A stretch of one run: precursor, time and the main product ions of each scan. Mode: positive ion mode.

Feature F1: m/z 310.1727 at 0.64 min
# W, <10%
81.0629, 116.0564, 133.9837, 134.9803, 164.9949, 166.8571, 174.9965, 186.0738, 186.0896, 195.1190, 197.1258, 205.0917, 212.9596, 220.9034, 234.1545, 236.0365, 240.9075, 247.2429, 270.9923, 272.0072
# M, 10-50%
98.0590, 116.0737, 164.0431, 248.8886, 264.9925, 268.0353
# S, >50%
213.1249, 310.1732

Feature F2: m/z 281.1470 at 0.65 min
# W, <10%
95.0853, 113.1338, 116.0728, 129.0911, 133.0638, 136.0710, 138.1004, 146.0582, 162.0572, 163.1570, 168.0722, 168.9923, 177.0060, 221.0412, 226.0420, 231.8931, 238.9193, 249.0398, 249.1388, 257.9711, 259.0229, 261.9823, 263.2045, 265.2715, 270.8906, 279.0409
# M, 10-50%
279.1334
# S, >50%
281.1485

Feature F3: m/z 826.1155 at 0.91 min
# W, <10%
188.0755, 194.0417, 204.9690, 225.9934, 244.9261, 252.9303, 309.9555, 406.9917, 443.8035, 477.9793, 526.0114, 532.9576, 540.0012, 540.9868, 575.4751, 598.3389, 606.9120, 622.2186, 624.0416, 641.5439, 659.5375, 677.4971, 681.1475, 755.5195
# M, 10-50%
205.0951, 623.0179, 623.0533
# S, >50%
622.0288

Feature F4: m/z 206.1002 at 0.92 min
# W, <10%
118.0646, 132.0806, 143.0724, 144.0805, 147.0625, 159.0920, 170.0602, 206.0972
# M, 10-50%
146.0603, 189.0741
# S, >50%
188.0705

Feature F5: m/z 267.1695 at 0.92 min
# W, <10%
131.0630, 138.0568, 143.1309, 155.0377, 169.0433, 174.1260, 181.9421, 186.9619, 193.0144, 194.0225, 210.0803, 216.9809, 219.1261, 221.1082, 224.9991, 233.0821, 243.9334, 244.9976, 250.0288, 250.1086, 250.9413, 251.1457, 257.0295
# M, 10-50%
137.0589, 179.0692, 211.0277, 250.1462
# S, >50%
267.1679

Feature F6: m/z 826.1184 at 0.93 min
# W, <10%
130.0629, 146.0625, 189.0515, 189.0800, 203.0509, 247.9981, 275.0974, 295.1964, 329.9810, 384.8470, 412.6568, 415.9799, 432.4176, 436.9457, 468.1728, 489.2829, 538.9386, 604.5611, 620.4631, 624.0527, 667.1207, 708.0226
# M, 10-50%
188.0701, 205.0953, 206.0956, 393.9680, 623.0209
# S, >50%
622.0267

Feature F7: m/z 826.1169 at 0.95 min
# W, <10%
203.0653, 237.2128, 242.9501, 246.9244, 248.9103, 269.9325, 330.9026, 404.1424, 437.0424, 497.2789, 539.9957, 562.9225, 589.5598, 601.3069, 621.9181, 654.5096, 664.1598, 666.9490, 674.9818, 696.9443, 731.5336, 745.5744
# M, 10-50%
188.0676, 189.0746, 205.0973, 206.0963, 623.0199
# S, >50%
622.0269

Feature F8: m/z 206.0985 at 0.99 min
# W, <10%
118.0652, 132.0799, 143.0716, 144.0792, 147.0626, 159.0907, 170.0605
# M, 10-50%
146.0602, 189.0738
# S, >50%
188.0707

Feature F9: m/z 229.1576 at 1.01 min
# W, <10%
86.0620, 95.0852, 97.9682, 107.0457, 117.0742, 128.9620, 145.0405, 156.9976, 168.0325, 173.1297, 204.9670, 207.0337, 207.9697, 211.1018, 224.9389
# M, 10-50%
86.0947, 186.9608
# S, >50%
116.0692, 229.1537

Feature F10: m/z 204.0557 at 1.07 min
# W, <10%
116.0466, 117.0563, 123.0443, 127.0065, 130.0635, 132.0794, 143.0749, 144.0796, 145.8109, 147.0603, 156.9785, 159.0922, 160.0411, 160.0794, 170.0608, 180.9648, 188.0337, 198.1418, 204.0553
# M, 10-50%
118.0633, 146.0610, 189.0721
# S, >50%
188.0702

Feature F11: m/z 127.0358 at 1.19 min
# W, <10%
84.0457, 109.0185
# M, 10-50%
83.0487, 114.0224
# S, >50%
84.9598, 127.0376

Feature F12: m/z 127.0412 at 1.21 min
# W, <10%
82.0666, 84.0452, 103.9685, 109.0286, 112.9697, 113.9636, 120.9816
# M, 10-50%
102.9717
# S, >50%
84.9598, 127.0386

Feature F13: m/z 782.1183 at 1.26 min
# W, <10%
117.0715, 400.0264, 412.7568, 418.9964, 442.9420, 558.0248, 577.0769, 621.9765, 623.0295, 624.0505, 628.8395, 629.5110, 632.2451, 636.7604, 672.3985, 679.0016, 682.8303, 745.1396, 779.3002
# M, 10-50%
143.9658, 162.1109, 521.8008, 610.8880, 622.0269, 700.8428, 734.4219
# S, >50%
144.0809, 161.1082

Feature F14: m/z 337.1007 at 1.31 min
# W, <10%
99.9892, 164.1060, 169.0251, 178.0060, 189.1340, 196.9431, 201.1186, 206.1180, 213.0074, 243.0234, 250.9155, 254.9363, 271.1582, 271.2487, 277.9037, 286.9757, 287.0858, 291.0316, 291.8820, 297.0428, 303.7352, 311.2027, 313.2065, 318.9439, 320.9916, 323.0044, 335.2149
# S, >50%
337.1046

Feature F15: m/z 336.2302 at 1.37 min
# W, <10%
97.9880, 136.9196, 139.1255, 140.0680, 177.9510, 179.0137, 206.0800, 214.9196, 224.0107, 247.0665, 269.1692, 286.0631, 294.9297, 295.1975, 296.9313, 307.0845, 316.9901, 325.0425, 332.6889
# M, 10-50%
149.0599, 171.1370, 214.1559, 215.0446, 232.9273, 260.9808, 331.2107, 334.1980
# S, >50%
206.1184

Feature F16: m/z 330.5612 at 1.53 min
# W, <10%
86.1001, 134.0469, 136.0736, 143.1205, 144.0476, 167.0682, 179.0042, 210.0435, 226.0384, 229.0477, 265.0187, 271.1028, 273.0311, 283.0096, 297.8381, 300.0400
# M, 10-50%
149.0555, 190.0453, 191.0490, 192.0337, 208.0617, 209.0332, 236.0123, 238.0367, 256.0445, 264.0229
# S, >50%
162.0550, 282.0273

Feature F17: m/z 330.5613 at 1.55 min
# W, <10%
95.0844, 121.0302, 154.1135, 162.0184, 192.0300, 206.1215, 208.0334, 218.7735, 236.0445, 238.0447, 255.1627, 271.0806, 283.0229, 298.0959, 300.0385, 328.0264
# M, 10-50%
128.1682, 163.0629, 190.0505, 191.0557, 202.0121, 208.0634, 210.0445, 220.0291, 228.0535, 273.0269
# S, >50%
162.0550, 282.0284

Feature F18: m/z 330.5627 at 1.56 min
# W, <10%
105.0694, 137.1325, 145.0440, 160.0426, 184.1342, 219.0305, 223.0345, 229.0547, 263.8760, 272.0963, 283.0401, 283.9913, 291.0414, 328.2425
# M, 10-50%
134.0604, 149.0578, 163.0562, 190.0518, 208.0271, 208.0621, 210.0481, 238.0455, 264.0181, 275.0190, 296.8986, 300.0460
# S, >50%
162.0534, 282.0283

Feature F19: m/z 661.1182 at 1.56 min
# W, <10%
238.0391, 256.0266, 273.0219, 284.0320, 330.0219, 370.0428, 407.0008, 453.5399, 455.0697, 457.9906, 468.9944, 472.0086, 472.5153, 480.0233, 498.5318, 509.0167, 518.5063, 532.4991, 558.9360
# M, 10-50%
162.0522, 208.0626, 264.0162, 283.0376, 300.0396, 454.0717, 471.0722
# S, >50%
282.0291, 453.0623

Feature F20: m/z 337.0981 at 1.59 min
# M, 10-50%
128.0666, 130.0608, 149.0583, 168.0562, 178.0878, 207.1196, 217.9834, 233.1282, 238.0307, 253.9721, 256.0420, 263.2120, 264.0112, 267.0438, 276.7381, 282.0243, 287.9023, 290.8191, 302.1202, 307.0595, 311.1748, 318.0216, 319.2014, 330.9205, 331.1298, 331.2219, 334.8545
# S, >50%
206.1192

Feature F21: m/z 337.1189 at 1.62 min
# M, 10-50%
99.0911, 102.0529, 130.0635, 158.0264, 177.9500, 188.1799, 202.9537, 204.0171, 207.0156, 207.1187, 209.8944, 210.0442, 224.0000, 230.9086, 274.0974, 286.0799, 287.0558, 289.0767, 293.1490, 295.1868, 308.9873, 313.2089, 314.8918, 331.9363, 335.1752, 335.2176
# S, >50%
206.1183, 282.0269

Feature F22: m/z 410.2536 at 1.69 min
# W, <10%
161.0065, 196.0768, 204.0690, 234.8842, 237.0319, 244.0206, 281.9766, 314.0163, 358.1261, 359.9653, 360.2563, 371.4205, 377.2662, 389.8936, 406.2086
# M, 10-50%
98.0606, 126.0548, 127.0595, 167.1181, 195.1106, 213.1236, 310.1705, 313.1898, 339.2279, 372.9294, 410.2515
# S, >50%
215.1385, 312.1917

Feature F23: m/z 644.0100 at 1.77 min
# W, <10%
164.0659, 204.0950, 204.9733, 225.0318, 234.9968, 239.8937, 276.0917, 294.9964, 300.8543, 377.9109, 452.4446, 462.2044, 463.4876, 478.3835, 502.7367, 503.1059, 518.1973, 540.5589, 542.6077, 558.7486, 571.1161, 581.0734, 584.2834, 618.1006, 637.9471
# M, 10-50%
513.0751, 631.3458
# S, >50%
644.0132

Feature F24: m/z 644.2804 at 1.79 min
# M, 10-50%
334.3376, 417.0808, 454.9779, 468.0301, 510.0130, 622.0068, 625.1095, 638.3711
# S, >50%
83.0251, 144.0759, 167.9987, 172.0592, 245.1159, 276.1828, 286.1702, 299.1220, 337.2129, 365.1340, 452.9547, 485.9999, 507.3673, 514.6055, 514.6838, 529.0408, 566.0300, 583.2958, 623.2459, 631.3253

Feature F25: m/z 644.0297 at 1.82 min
# M, 10-50%
126.0539, 189.1083, 196.0711, 569.0467
# S, >50%
163.0197, 168.0658, 245.1124, 256.9789, 263.9648, 291.0070, 293.7840, 302.1344, 340.8463, 371.1041, 374.0676, 433.1880, 434.0413, 435.8593, 462.0786, 483.2249, 505.9076, 512.8842, 513.3217, 515.3062, 533.4747, 607.2509, 622.0333, 631.3267

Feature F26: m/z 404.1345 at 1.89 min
# W, <10%
86.0981, 116.0714, 138.0530, 149.0662, 159.8229, 165.0612, 191.0454, 203.9391, 231.1051, 235.0631, 251.9468, 262.0298, 274.0699, 303.1374, 327.0388, 339.0060, 340.6888, 361.0635, 383.8601, 385.1755, 392.1455
# M, 10-50%
163.0735, 193.0540, 206.0809, 253.0865, 342.1584
# S, >50%
252.0856, 404.1354

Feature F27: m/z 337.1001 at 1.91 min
# W, <10%
81.0336, 120.0071, 129.0653, 130.0649, 155.0160, 164.0418, 171.9215, 188.0993, 189.1212, 196.9480, 199.0212, 202.0699, 203.0634, 206.0077, 248.9515, 271.1329, 279.8701, 311.9965, 313.1845, 314.9766, 319.1508, 319.2047, 320.2052, 330.9188, 331.2105, 335.1371
# M, 10-50%
287.0494
# S, >50%
337.1050

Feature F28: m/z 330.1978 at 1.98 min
# W, <10%
87.0993, 167.1167, 169.0581, 184.1516, 211.1146, 212.1403, 216.1445, 265.1317, 267.1324, 274.0578, 295.1904
# M, 10-50%
98.0586, 110.0705, 120.0802, 126.0540, 169.1327, 195.1074, 225.1298, 255.1435, 294.1797, 312.1936, 313.1946
# S, >50%
86.0957, 156.0773, 183.1480, 211.1433, 274.1564, 330.1974

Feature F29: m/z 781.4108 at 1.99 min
# W, <10%
126.0588, 278.1493, 329.0214, 392.1946, 407.1999, 450.2315, 466.6901, 494.3820, 511.8605, 523.2423, 529.4857, 566.7496, 601.1152, 627.8890, 672.8199, 692.6735, 696.5278
# M, 10-50%
169.0973, 229.1172, 258.1387, 355.2060, 367.1971, 428.2363, 553.2971, 556.0006, 649.1194
# S, >50%
187.1088, 781.4133

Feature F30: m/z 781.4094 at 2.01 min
# W, <10%
108.0469, 171.1164, 204.0822, 308.3638, 398.4165, 463.8364, 472.3180, 537.6745, 540.4980, 553.2969, 594.1680, 676.9470, 707.9335
# M, 10-50%
181.0978, 199.1035, 252.1344, 325.1817, 328.1565, 355.2014, 356.1923, 367.1991, 368.2070, 538.2263, 567.2233, 618.0389, 733.2051
# S, >50%
187.1087, 781.4066

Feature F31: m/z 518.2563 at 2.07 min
# W, <10%
138.0476, 164.1411, 171.1507, 201.1278, 238.0281, 243.9811, 246.9195, 293.9916, 302.1455, 306.1473, 308.0959, 311.1919, 313.1944, 343.8078, 370.9216, 380.8943, 382.4613, 397.7134, 422.3979, 430.1698, 452.4637, 466.9906, 485.5647, 518.2593
# M, 10-50%
181.0961, 209.0938, 213.1239
# S, >50%
310.1746

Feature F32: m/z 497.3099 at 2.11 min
# W, <10%
127.0399, 146.0990, 194.0221, 271.0997, 276.7338, 353.1833, 376.1304, 400.1779, 404.9304, 434.4885, 449.1884
# M, 10-50%
175.0864, 204.0569, 220.1396, 223.1699, 243.9474, 244.1703, 277.1847, 296.0751, 377.2543, 378.2550, 382.1320, 420.1531, 450.5467, 491.7920, 495.1671, 495.2894
# S, >50%
497.3136

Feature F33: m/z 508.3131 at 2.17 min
# W, <10%
91.0404, 138.0525, 144.0592, 168.0633, 198.1268, 205.0906, 211.0225, 248.1826, 288.1511, 294.1753, 295.0285, 331.1127, 344.7287, 428.1592, 435.6981, 449.0093
# M, 10-50%
126.0549, 169.1367, 186.0748, 195.1134, 197.1277, 204.0845, 215.1419, 343.8108, 385.2133, 409.2454
# S, >50%
312.1930, 508.3103

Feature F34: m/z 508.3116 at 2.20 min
# W, <10%
167.1132, 186.0742, 195.0768, 218.1526, 236.0289, 239.1255, 294.1968, 304.2607, 363.0141, 385.1973, 408.2859, 416.1441, 417.1818, 430.2448
# M, 10-50%
98.0594, 126.0521, 156.0089, 169.1331, 197.1254, 215.1332, 247.0613, 313.1977, 345.0066, 400.1514, 409.2429, 410.1976
# S, >50%
312.1913, 508.3122

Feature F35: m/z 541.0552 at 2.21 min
# W, <10%
85.0269, 91.0398, 157.0089, 173.1374, 178.0966, 197.0749, 204.0856, 271.1101, 273.0293, 294.0240, 299.0140, 299.9206, 330.1021, 337.1093, 368.1686, 368.3688, 406.1453, 415.4899, 420.9407, 435.6823, 438.5368, 438.9802, 450.0016, 527.8378, 538.1455
# M, 10-50%
156.0094, 272.0382
# S, >50%
271.0325

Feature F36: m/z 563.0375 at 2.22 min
# W, <10%
126.0516, 156.0107, 159.0818, 161.0461, 220.0397, 248.8270, 256.0608, 271.0341, 272.0001, 288.1511, 290.1421, 291.2267, 292.8907, 294.9540, 306.1389, 310.1778, 311.0253, 337.1017, 363.0102, 364.0039, 371.2534, 374.6721, 405.1493, 448.0183, 506.3216
# M, 10-50%
294.0157, 295.0091
# S, >50%
293.0119

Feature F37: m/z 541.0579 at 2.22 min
# W, <10%
157.0131, 196.9606, 215.1348, 245.0698, 270.9701, 272.1275, 273.0269, 274.0313, 285.1561, 299.0945, 344.9950, 363.0175, 365.9426, 379.2083, 382.0021, 385.0620, 413.7758, 428.1632, 445.1919, 456.0351, 477.8436, 485.9592, 512.5477, 534.9761, 538.2604
# M, 10-50%
272.0336
# S, >50%
156.0122, 271.0311

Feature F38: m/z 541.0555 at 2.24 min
# W, <10%
92.0501, 115.9953, 144.0636, 213.9678, 273.1191, 285.9757, 326.9932, 332.2214, 349.9105, 354.8896, 400.8892, 401.2730, 405.4688, 415.9457, 432.0453, 434.8341, 497.2390, 519.5740, 522.2672, 523.8495, 526.2144
# M, 10-50%
108.0467, 156.0127, 272.0313, 337.1881, 352.0157, 395.4666
# S, >50%
271.0321

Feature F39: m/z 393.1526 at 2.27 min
# W, <10%
116.0703, 141.0409, 231.1390, 236.0339, 268.0780, 285.0708, 317.9863, 357.1586, 362.0199, 391.1947
# M, 10-50%
201.0652, 204.0857, 216.0630, 217.0956, 218.1022, 225.0596, 230.1015, 246.9956, 281.8864, 298.7886, 300.1109, 301.1113, 315.1724, 362.9846, 375.1371
# S, >50%
216.0897, 240.0874, 393.1471

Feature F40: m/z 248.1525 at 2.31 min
# W, <10%
84.0785, 91.0545, 94.1052, 107.0505, 113.0685, 119.0490, 120.0574, 131.0497, 141.0732, 163.0405, 172.1413, 178.0769, 182.0761, 190.0993, 207.0820, 210.0676, 212.1714, 226.0648, 227.1478, 230.2042, 240.1451
# M, 10-50%
112.1115, 147.0443, 155.1173, 226.0961, 229.2034
# S, >50%
225.0909, 248.1522

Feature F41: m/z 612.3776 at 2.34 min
# W, <10%
158.0213, 195.0830, 198.1231, 215.0672, 249.1843, 292.1068, 342.0471, 453.2247, 455.8719, 466.2706, 476.2238, 532.1660, 538.0928, 569.1063, 588.8120, 598.9850
# M, 10-50%
177.0551, 185.0816, 253.0857, 299.0667, 371.4332, 394.9036, 466.5217, 495.2831, 496.3009, 514.6875, 612.3745
# S, >50%
118.0870

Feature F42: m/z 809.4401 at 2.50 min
# W, <10%
91.0386, 115.0911, 292.1149, 319.9764, 325.1005, 528.2206, 610.8904, 670.1826, 792.7893
# M, 10-50%
169.0930, 169.1255, 171.1165, 181.0986, 199.1031, 209.0887, 215.1387, 217.8743, 278.1561, 367.1963, 384.2539, 384.9354, 480.0944, 480.2432, 493.2863, 532.4551, 628.6898, 644.0228
# S, >50%
809.4506

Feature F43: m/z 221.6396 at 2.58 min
# W, <10%
130.0654, 132.0415, 139.0993, 146.1655, 163.9151, 164.0665, 171.0678, 193.0022, 194.0118, 203.1300, 203.9861, 204.8529, 206.0758, 206.8194, 210.1001, 219.0276
# M, 10-50%
121.0649, 206.1183, 207.1231
# S, >50%
107.0498

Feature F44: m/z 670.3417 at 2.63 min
# W, <10%
204.0358, 205.0948, 255.1349, 429.3902, 456.8290, 491.9832, 622.0298
# M, 10-50%
126.0558, 144.0667, 168.0714, 171.1187, 181.0936, 186.0753, 199.1047, 217.0873, 227.1798, 234.1134, 287.9804, 292.0971, 309.0200, 366.1471, 545.2978, 545.5953, 546.3104, 556.9585, 592.2421
# S, >50%
138.0582, 204.0893

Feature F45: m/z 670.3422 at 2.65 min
# W, <10%
83.0483, 139.0588, 326.0701, 329.1668, 420.8912, 426.2350, 466.0374, 473.0523, 482.9615, 538.8483, 558.3343, 565.3724, 614.3569, 662.3500, 668.8096
# M, 10-50%
138.0565, 144.0645, 186.0751, 187.1476, 199.1048, 205.0905, 312.1937, 366.1438, 523.7656, 545.2922, 563.1521, 622.0230
# S, >50%
204.0848

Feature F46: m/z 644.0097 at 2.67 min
# W, <10%
136.0628, 140.0192, 152.9869, 204.0808, 211.2110, 213.1279, 282.1188, 319.1103, 364.1942, 384.9091, 394.9947, 478.1891, 483.1907, 488.9921, 493.0461, 505.6676, 511.5197, 528.5954, 550.1671, 581.1873, 601.5140
# M, 10-50%
215.0822, 385.6724, 415.4577, 475.3322, 528.0758, 547.2243
# S, >50%
644.0176

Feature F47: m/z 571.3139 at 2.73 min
# W, <10%
125.0790, 168.0787, 183.1137, 215.1312, 278.0640, 278.2000, 289.1170, 292.0036, 293.0284, 325.0886, 342.2143, 343.2152, 397.0514, 423.1125, 472.5565, 472.7312, 480.3871, 489.9864, 501.3271, 535.3583, 548.1267
# M, 10-50%
277.1869, 405.1514, 405.2556, 442.2634
# S, >50%
206.1195, 569.3088, 571.3120

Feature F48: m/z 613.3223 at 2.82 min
# M, 10-50%
351.0522, 400.0225, 401.8399, 408.9511, 424.1017, 426.4597, 431.1489, 486.9037, 547.9057
# S, >50%
144.0650, 186.0736, 194.0622, 199.1100, 204.0854, 247.1439, 298.0971, 315.2047, 330.1885, 354.1392, 366.1393, 383.1208, 456.6898, 468.7767, 484.2140, 506.5538, 539.5966, 606.9285, 610.3794

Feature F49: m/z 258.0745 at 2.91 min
# W, <10%
84.0432, 113.0701, 137.0021, 148.0528, 233.9639, 246.9523, 247.2454, 250.1388, 254.0250
# M, 10-50%
239.9449
# S, >50%
258.0709

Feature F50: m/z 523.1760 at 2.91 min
# W, <10%
117.0329, 145.0273, 146.0291, 151.0481, 168.0660, 212.1427, 215.1445, 232.9036, 248.1284, 263.1424, 265.1494, 268.1739, 345.1136, 415.6963, 419.1167, 441.2148, 445.0292, 485.9382, 513.2449, 520.3248
# M, 10-50%
137.0599, 213.1231, 249.1597, 257.0061, 267.1711, 443.2207
# S, >50%
177.0548, 523.1798

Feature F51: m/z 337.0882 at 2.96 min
# M, 10-50%
255.1017, 267.0356
# S, >50%
77.0417, 82.0654, 93.0700, 137.0184, 137.0603, 163.1491, 184.9634, 197.0254, 208.1413, 208.9525, 232.9232, 238.0421, 241.1540, 256.0502, 260.8853, 272.0436, 273.1158, 285.1518, 286.9348, 290.9464, 297.0257, 302.1226, 313.0144, 318.0186, 318.1637, 320.1056

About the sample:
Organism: Homo sapiens
Instrument: impact
Sample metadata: extract: ethanol-water (9:1); time: day 18; material: feces; clinical group: healthy; method: C18 reverse phase, ESI positive, Maxis Impact HD
Project: Malawi Legume Study
Tags: Stool, metabolomics
